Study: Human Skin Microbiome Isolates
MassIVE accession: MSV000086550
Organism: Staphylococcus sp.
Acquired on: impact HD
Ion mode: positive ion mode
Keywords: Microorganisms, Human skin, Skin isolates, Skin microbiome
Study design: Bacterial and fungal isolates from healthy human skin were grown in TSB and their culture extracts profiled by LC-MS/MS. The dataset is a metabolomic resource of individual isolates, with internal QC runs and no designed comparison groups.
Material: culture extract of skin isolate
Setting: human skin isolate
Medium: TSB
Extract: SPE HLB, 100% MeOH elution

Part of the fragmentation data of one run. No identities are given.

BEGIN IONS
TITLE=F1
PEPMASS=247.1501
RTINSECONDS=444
70.029 4
83.027 7
107.030 12
120.051 9
124.059 100
125.064 5
148.061 28
149.065 3
153.041 4
154.048 11
165.090 9
END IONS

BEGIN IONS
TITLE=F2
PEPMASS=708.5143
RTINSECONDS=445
299.247 37
327.279 20
328.281 11
439.194 12
495.263 90
496.264 34
537.484 36
538.490 12
551.331 100
552.328 30
607.393 63
608.396 40
663.453 51
664.462 30
END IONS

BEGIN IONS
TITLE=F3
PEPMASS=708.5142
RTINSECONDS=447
299.246 42
313.261 12
327.275 39
439.195 19
495.262 100
496.264 42
537.486 49
538.484 15
551.327 91
552.333 35
607.393 82
608.397 25
663.456 46
664.457 33
END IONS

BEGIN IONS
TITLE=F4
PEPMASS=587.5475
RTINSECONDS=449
558.011 4
560.031 1
585.463 1
587.547 100
END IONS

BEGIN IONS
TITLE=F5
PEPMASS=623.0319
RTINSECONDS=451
269.923 6
289.930 10
331.943 13
351.950 10
393.963 25
413.970 14
415.966 15
455.982 22
475.990 25
477.984 40
540.004 100
541.006 9
558.015 34
623.031 75
END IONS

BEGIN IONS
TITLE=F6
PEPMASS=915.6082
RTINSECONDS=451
299.243 1
300.252 2
327.279 1
328.282 1
645.347 6
646.356 2
673.371 3
674.377 1
745.508 1
915.610 100
END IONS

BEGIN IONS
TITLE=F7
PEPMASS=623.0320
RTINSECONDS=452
289.930 9
331.943 15
351.950 10
393.964 28
413.970 17
415.966 15
455.982 22
457.978 7
475.990 26
477.985 41
540.004 100
541.004 9
558.014 35
623.032 74
END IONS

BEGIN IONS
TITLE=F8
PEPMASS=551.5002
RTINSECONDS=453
81.036 33
109.073 26
123.088 25
223.039 18
229.134 46
282.268 20
298.338 17
355.057 20
548.524 17
551.498 100
END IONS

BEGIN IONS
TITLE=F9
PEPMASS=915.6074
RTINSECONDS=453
299.247 2
327.279 1
552.509 2
645.349 9
673.378 5
674.384 2
745.505 2
746.526 1
915.608 100
END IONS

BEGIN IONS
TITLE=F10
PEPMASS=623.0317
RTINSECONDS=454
269.922 6
331.943 13
351.951 11
393.964 24
413.970 17
415.965 14
455.982 23
457.980 7
475.988 23
477.985 39
540.004 100
541.005 10
558.014 31
623.031 79
END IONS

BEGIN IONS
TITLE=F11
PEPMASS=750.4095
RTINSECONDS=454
709.382 100
710.385 47
711.382 52
712.383 19
END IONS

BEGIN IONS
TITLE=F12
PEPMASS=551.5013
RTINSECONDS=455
85.067 52
95.055 37
109.071 46
123.088 38
229.134 48
282.267 35
551.508 100
END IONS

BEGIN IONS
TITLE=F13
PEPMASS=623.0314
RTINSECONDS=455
289.930 10
331.944 13
351.950 11
393.963 28
413.970 17
415.966 15
455.982 23
457.980 7
475.990 28
477.985 43
540.004 100
541.008 9
558.015 37
623.031 77
END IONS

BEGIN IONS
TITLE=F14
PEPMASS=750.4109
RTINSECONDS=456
709.384 100
710.385 50
711.382 53
712.381 25
713.385 4
END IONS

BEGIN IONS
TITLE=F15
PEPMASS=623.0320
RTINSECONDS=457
289.930 7
331.943 14
351.951 9
393.963 26
413.970 16
415.966 16
455.982 22
457.979 6
475.990 24
477.986 40
540.004 100
541.006 10
558.014 32
623.031 76
END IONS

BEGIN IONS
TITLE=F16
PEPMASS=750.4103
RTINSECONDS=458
693.351 4
709.383 100
710.384 55
711.382 62
712.386 24
713.382 4
END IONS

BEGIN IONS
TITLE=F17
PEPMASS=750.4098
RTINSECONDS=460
693.350 3
709.383 100
710.388 52
711.382 54
712.386 24
713.393 4
END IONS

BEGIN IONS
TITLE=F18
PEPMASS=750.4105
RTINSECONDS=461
693.350 3
709.383 100
710.386 53
711.382 54
712.385 21
713.389 3
END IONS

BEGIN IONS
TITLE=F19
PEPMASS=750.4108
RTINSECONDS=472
693.349 3
709.383 100
710.386 47
711.382 53
712.383 20
713.388 4
END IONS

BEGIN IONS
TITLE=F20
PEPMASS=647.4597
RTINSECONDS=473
147.091 9
189.142 4
235.033 2
291.102 10
347.167 22
348.167 4
385.223 4
403.233 3
441.286 23
442.288 8
591.399 4
608.418 5
609.422 2
647.459 100
END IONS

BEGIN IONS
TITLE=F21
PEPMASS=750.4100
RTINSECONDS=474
693.350 4
709.383 100
710.387 47
711.383 57
712.384 21
END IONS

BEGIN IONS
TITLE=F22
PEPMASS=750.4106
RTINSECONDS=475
693.349 3
709.383 100
710.386 49
711.383 55
712.386 21
713.389 3
END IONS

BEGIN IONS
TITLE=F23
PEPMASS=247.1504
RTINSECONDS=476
107.030 5
120.053 3
124.059 100
125.062 7
148.062 17
154.048 7
165.091 13
END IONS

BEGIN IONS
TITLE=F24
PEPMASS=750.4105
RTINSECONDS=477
693.348 3
709.382 100
710.386 56
711.382 58
712.385 23
713.388 3
END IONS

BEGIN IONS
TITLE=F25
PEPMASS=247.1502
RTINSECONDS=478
83.028 3
107.030 12
120.052 5
124.059 100
125.062 5
148.062 17
154.048 5
165.091 9
END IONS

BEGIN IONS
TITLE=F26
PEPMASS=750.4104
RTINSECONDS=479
283.249 3
311.282 4
709.382 100
710.385 51
711.381 63
712.384 22
713.385 3
END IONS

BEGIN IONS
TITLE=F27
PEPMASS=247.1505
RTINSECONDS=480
83.027 5
103.023 4
107.029 10
124.059 100
125.061 5
148.062 25
165.089 7
END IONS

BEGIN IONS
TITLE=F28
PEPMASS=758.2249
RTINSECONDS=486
167.032 47
221.066 20
225.023 36
239.078 47
281.036 41
299.049 100
300.052 26
341.007 22
355.062 31
359.017 54
415.028 35
416.029 20
429.080 21
713.389 35
END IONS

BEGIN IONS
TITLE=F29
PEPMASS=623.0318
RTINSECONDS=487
289.932 7
331.942 15
351.949 10
393.962 24
413.969 14
415.966 13
455.985 20
457.979 7
475.989 26
477.986 37
540.004 100
541.005 9
558.015 35
623.032 82
END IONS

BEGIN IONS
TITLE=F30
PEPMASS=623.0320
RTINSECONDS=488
289.930 7
331.941 11
351.950 10
393.963 21
413.969 13
415.964 12
455.982 22
457.980 7
475.988 17
477.986 33
540.003 100
541.003 9
558.014 28
623.032 80
END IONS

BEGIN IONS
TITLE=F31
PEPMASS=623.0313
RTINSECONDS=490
289.929 9
331.943 11
351.952 11
353.947 8
393.962 25
413.972 18
415.967 14
455.984 23
475.988 25
477.984 42
540.004 100
541.006 9
558.016 30
623.031 73
END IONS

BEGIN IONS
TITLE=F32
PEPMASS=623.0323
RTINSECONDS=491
287.934 7
289.931 8
331.943 16
351.951 9
393.963 27
413.969 17
415.966 14
455.982 22
475.988 29
477.985 38
540.003 100
541.006 10
558.014 33
623.032 77
END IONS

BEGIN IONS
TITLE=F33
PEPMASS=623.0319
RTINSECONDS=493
331.942 13
333.938 6
351.951 15
393.963 29
413.968 15
415.967 12
455.982 22
457.977 8
475.989 26
477.984 45
540.004 100
541.007 10
558.014 34
623.031 73
END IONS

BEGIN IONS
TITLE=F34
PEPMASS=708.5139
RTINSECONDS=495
383.129 5
439.197 19
440.199 7
495.263 100
496.268 23
551.327 88
552.330 36
553.336 7
607.390 89
608.395 41
609.393 8
663.453 62
664.458 32
665.459 8
END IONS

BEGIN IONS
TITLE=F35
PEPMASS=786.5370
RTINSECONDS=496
105.039 20
122.068 29
124.059 100
125.060 6
439.197 8
495.261 39
496.268 11
551.328 54
552.331 23
607.390 58
608.393 23
609.399 8
663.451 39
664.456 28
END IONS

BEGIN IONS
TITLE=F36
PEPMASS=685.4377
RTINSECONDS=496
685.438 100
END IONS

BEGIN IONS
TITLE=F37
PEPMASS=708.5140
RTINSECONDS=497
439.198 17
440.202 5
495.262 98
496.266 29
497.274 3
551.327 100
552.328 44
553.331 8
607.390 77
608.397 38
609.396 8
663.455 60
664.459 32
665.463 9
END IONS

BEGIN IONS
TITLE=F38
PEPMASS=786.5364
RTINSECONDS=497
105.039 16
122.069 25
124.059 100
125.062 10
439.202 6
495.263 33
496.265 18
551.327 39
552.332 16
553.333 7
607.391 55
608.398 19
663.452 34
664.455 18
END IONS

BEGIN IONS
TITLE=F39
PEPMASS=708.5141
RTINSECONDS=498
439.199 14
495.262 100
496.267 29
497.268 6
551.327 95
552.331 41
553.336 9
607.391 89
608.393 35
609.393 7
663.455 62
664.458 34
665.455 7
END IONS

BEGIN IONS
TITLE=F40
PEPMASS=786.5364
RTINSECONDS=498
105.039 15
122.069 24
124.059 100
125.062 6
439.201 6
495.263 41
496.268 14
551.328 59
552.330 23
607.392 61
608.394 28
609.407 8
663.456 44
664.456 21
END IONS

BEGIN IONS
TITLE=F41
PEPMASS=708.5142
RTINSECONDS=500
439.197 20
440.199 9
495.263 92
496.266 36
497.267 7
551.328 100
552.327 48
553.331 8
607.391 90
608.396 36
609.399 9
663.454 64
664.457 33
665.461 5
END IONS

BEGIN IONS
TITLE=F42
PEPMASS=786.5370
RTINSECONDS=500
105.039 22
122.068 18
124.059 100
125.062 9
439.202 7
495.262 50
496.266 18
551.325 51
552.331 24
607.390 53
608.399 23
663.454 42
664.455 27
665.470 5
END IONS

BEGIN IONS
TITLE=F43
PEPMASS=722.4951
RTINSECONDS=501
495.262 13
496.266 5
551.327 12
552.330 5
607.390 10
608.392 5
663.455 6
664.456 3
685.437 100
686.441 35
END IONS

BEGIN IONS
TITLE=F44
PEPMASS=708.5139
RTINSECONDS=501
439.197 18
440.203 5
495.262 85
496.265 30
497.271 7
551.327 100
552.331 35
553.332 7
607.391 88
608.395 36
609.397 7
663.456 61
664.459 28
665.465 7
END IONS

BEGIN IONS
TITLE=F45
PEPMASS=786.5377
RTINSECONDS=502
105.039 17
122.068 15
124.059 100
125.062 9
439.199 8
495.264 39
496.268 11
551.326 54
552.330 21
607.390 44
608.393 20
609.399 5
663.453 33
664.456 18
END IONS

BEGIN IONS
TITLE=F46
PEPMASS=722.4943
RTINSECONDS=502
495.261 13
496.266 4
551.327 13
552.331 5
607.389 12
608.393 5
663.456 7
664.458 3
685.438 100
686.441 33
END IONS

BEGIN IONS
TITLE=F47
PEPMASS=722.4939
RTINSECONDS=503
439.198 4
495.262 17
496.267 5
551.327 15
552.330 6
607.390 12
608.394 6
663.453 7
664.456 3
685.437 100
686.441 36
END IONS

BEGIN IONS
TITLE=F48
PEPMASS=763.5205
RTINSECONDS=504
100.043 5
101.039 100
102.042 7
102.096 25
495.262 47
496.268 14
551.328 30
552.330 17
607.388 36
608.386 17
663.458 16
664.328 5
664.453 10
665.319 6
END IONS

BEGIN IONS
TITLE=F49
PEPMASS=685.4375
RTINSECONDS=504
685.438 100
END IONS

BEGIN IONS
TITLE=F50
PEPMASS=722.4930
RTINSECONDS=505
439.199 3
495.263 20
496.266 6
551.327 20
552.332 7
607.390 14
608.394 7
663.454 8
664.459 3
685.438 100
686.442 36
END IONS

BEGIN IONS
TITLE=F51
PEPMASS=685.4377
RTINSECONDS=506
685.437 100
END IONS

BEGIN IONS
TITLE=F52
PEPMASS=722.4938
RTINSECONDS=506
439.199 3
495.262 14
496.266 5
551.326 15
552.331 5
607.391 12
608.393 5
663.455 6
664.458 3
685.437 100
686.440 33
END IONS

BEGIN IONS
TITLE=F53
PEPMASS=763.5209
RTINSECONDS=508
101.040 100
102.044 6
102.097 17
423.180 6
495.262 26
496.260 8
551.326 12
552.333 10
607.394 19
608.254 4
608.391 10
663.453 22
664.450 7
665.324 5
END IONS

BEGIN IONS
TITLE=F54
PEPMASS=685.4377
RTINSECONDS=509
685.438 100
END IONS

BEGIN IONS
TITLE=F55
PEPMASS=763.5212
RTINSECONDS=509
101.040 100
102.043 4
102.096 12
495.265 10
496.276 5
551.323 23
552.328 8
607.390 17
608.388 7
663.445 7
664.319 7
664.463 3
END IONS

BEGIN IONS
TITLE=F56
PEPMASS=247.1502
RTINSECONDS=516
83.029 3
107.030 8
124.059 100
125.062 6
148.062 26
165.090 10
END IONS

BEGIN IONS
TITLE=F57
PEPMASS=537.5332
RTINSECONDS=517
281.282 12
282.265 100
283.270 21
284.274 3
299.293 19
300.297 5
END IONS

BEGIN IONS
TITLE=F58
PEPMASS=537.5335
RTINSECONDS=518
281.282 13
282.265 100
283.268 24
299.293 14
END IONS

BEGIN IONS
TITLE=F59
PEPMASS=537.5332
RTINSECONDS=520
281.281 14
282.266 100
283.269 23
299.292 16
300.296 4
END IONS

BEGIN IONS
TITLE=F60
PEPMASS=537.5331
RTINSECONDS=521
281.280 12
282.265 100
283.270 21
299.292 15
300.295 4
END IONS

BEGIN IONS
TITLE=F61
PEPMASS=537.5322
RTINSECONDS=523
281.279 14
282.265 100
283.269 22
284.275 5
299.291 15
END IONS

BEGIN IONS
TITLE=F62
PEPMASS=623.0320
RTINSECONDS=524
289.928 10
331.943 15
351.951 10
393.963 26
413.968 20
415.964 21
455.982 21
457.980 9
475.985 24
477.986 46
540.003 100
541.009 12
558.013 37
623.030 98
END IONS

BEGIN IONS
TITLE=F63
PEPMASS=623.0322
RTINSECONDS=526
289.929 9
331.944 14
351.949 10
373.954 8
393.962 21
413.970 19
415.971 11
455.984 18
475.992 20
477.985 29
540.003 100
541.005 10
558.013 26
623.031 69
END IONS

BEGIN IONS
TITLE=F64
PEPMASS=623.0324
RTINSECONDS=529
125.964 7
289.931 10
331.944 11
393.960 29
413.970 23
415.967 13
455.984 16
457.974 7
475.988 21
477.984 35
540.004 100
541.002 12
558.014 45
623.034 82
END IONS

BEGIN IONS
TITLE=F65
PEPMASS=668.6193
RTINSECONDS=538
158.941 11
226.931 9
283.208 5
283.250 100
284.253 27
311.281 76
312.290 12
313.288 5
668.624 30
END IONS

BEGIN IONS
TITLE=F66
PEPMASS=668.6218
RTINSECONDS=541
83.052 5
90.942 5
158.940 9
226.932 16
283.249 87
284.252 20
311.283 100
312.284 23
668.620 41
END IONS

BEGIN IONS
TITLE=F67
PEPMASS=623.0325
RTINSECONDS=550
269.924 7
289.929 8
331.943 14
351.949 8
393.964 29
413.970 18
415.967 16
455.981 27
475.989 23
477.984 38
540.004 100
541.005 8
558.013 28
623.030 78
END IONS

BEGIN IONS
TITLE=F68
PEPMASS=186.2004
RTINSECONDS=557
72.045 7
74.060 11
142.132 5
186.200 100
END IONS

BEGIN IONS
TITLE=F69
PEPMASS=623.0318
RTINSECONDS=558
269.925 6
289.932 8
331.945 10
393.962 18
413.971 15
415.965 11
455.983 25
457.978 6
475.990 21
477.984 39
540.003 100
541.009 11
558.015 29
623.031 78
END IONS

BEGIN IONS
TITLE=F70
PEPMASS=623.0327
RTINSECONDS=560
289.928 5
331.944 11
351.950 11
353.946 5
393.963 25
413.969 14
415.964 12
455.981 20
475.989 21
477.985 41
540.004 100
541.005 10
558.015 33
623.032 72
END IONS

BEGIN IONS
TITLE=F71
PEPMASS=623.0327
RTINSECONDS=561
289.930 10
331.943 16
351.949 9
393.963 25
413.970 16
415.965 13
455.982 21
457.977 8
475.988 23
477.985 40
540.003 100
541.008 11
558.014 30
623.031 72
END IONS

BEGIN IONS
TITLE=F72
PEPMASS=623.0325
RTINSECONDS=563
289.929 6
331.942 13
351.950 11
393.963 29
413.970 16
415.965 16
455.983 22
457.977 7
475.989 23
477.985 39
540.003 100
541.006 11
558.014 37
623.032 75
END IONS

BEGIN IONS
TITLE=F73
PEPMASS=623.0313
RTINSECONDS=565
289.930 9
331.942 13
351.951 11
393.962 24
413.970 19
415.966 15
455.982 20
457.978 7
475.989 25
477.986 40
540.004 100
541.004 8
558.015 35
623.032 84
END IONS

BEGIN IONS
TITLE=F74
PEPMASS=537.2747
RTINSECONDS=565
70.030 16
84.047 12
120.051 14
129.074 24
136.049 12
166.061 11
169.110 27
217.115 16
226.138 23
245.114 10
263.124 100
264.126 13
371.167 12
389.178 21
END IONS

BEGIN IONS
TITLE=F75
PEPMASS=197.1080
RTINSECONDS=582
70.029 23
70.921 16
72.901 31
98.028 23
98.943 19
114.919 14
124.083 22
132.931 100
142.928 19
150.944 98
154.048 45
169.111 25
173.962 13
197.107 17
END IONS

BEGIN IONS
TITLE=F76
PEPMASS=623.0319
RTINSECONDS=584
289.930 9
331.943 14
351.951 10
393.962 27
413.969 16
415.966 15
455.982 20
457.978 8
475.989 22
477.984 39
540.004 100
541.005 9
558.015 35
623.031 78
END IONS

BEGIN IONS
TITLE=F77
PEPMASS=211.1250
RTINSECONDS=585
70.030 57
86.063 15
90.871 13
98.028 71
114.061 61
130.972 19
134.997 13
138.101 70
148.986 11
154.049 100
183.128 23
194.098 16
197.108 12
211.124 87
END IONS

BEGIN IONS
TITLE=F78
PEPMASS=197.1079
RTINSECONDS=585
70.030 48
72.901 23
98.028 43
124.084 49
132.931 96
142.928 29
150.944 85
153.041 15
154.049 100
155.949 25
168.957 17
169.110 25
173.960 18
197.108 26
END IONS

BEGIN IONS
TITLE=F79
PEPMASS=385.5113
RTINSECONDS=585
130.974 24
148.985 27
164.961 41
166.999 15
176.987 11
194.996 13
209.014 9
211.126 10
273.028 9
276.035 10
301.030 10
319.039 100
321.037 29
343.075 9
END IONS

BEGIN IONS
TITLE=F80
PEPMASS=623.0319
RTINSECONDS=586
289.929 8
331.943 15
351.950 9
393.963 24
413.971 16
415.966 12
455.982 21
457.978 7
475.989 25
477.984 40
540.004 100
541.006 9
558.015 33
623.031 82
END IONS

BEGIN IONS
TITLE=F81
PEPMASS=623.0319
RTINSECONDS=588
289.929 8
331.943 14
351.950 9
393.963 26
413.970 15
415.965 14
455.981 21
457.977 7
475.989 23
477.985 38
540.004 100
541.006 9
558.014 34
623.031 76
END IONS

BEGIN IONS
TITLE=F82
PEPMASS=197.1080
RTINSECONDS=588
70.028 40
72.045 16
72.902 21
98.028 86
98.942 15
124.084 47
124.991 21
132.931 100
142.927 15
150.944 75
153.041 28
154.048 83
169.110 36
197.108 47
END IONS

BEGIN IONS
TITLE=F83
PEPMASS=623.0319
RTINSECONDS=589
289.930 8
331.942 16
351.949 10
393.962 25
413.970 16
415.966 14
455.982 23
457.979 7
475.989 25
477.985 41
540.003 100
541.007 9
558.015 34
623.031 80
END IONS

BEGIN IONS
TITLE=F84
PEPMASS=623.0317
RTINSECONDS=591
289.930 8
331.943 13
351.950 10
393.963 26
413.970 16
415.966 15
455.982 22
457.979 7
475.989 24
477.985 39
540.003 100
541.006 8
558.014 35
623.031 77
END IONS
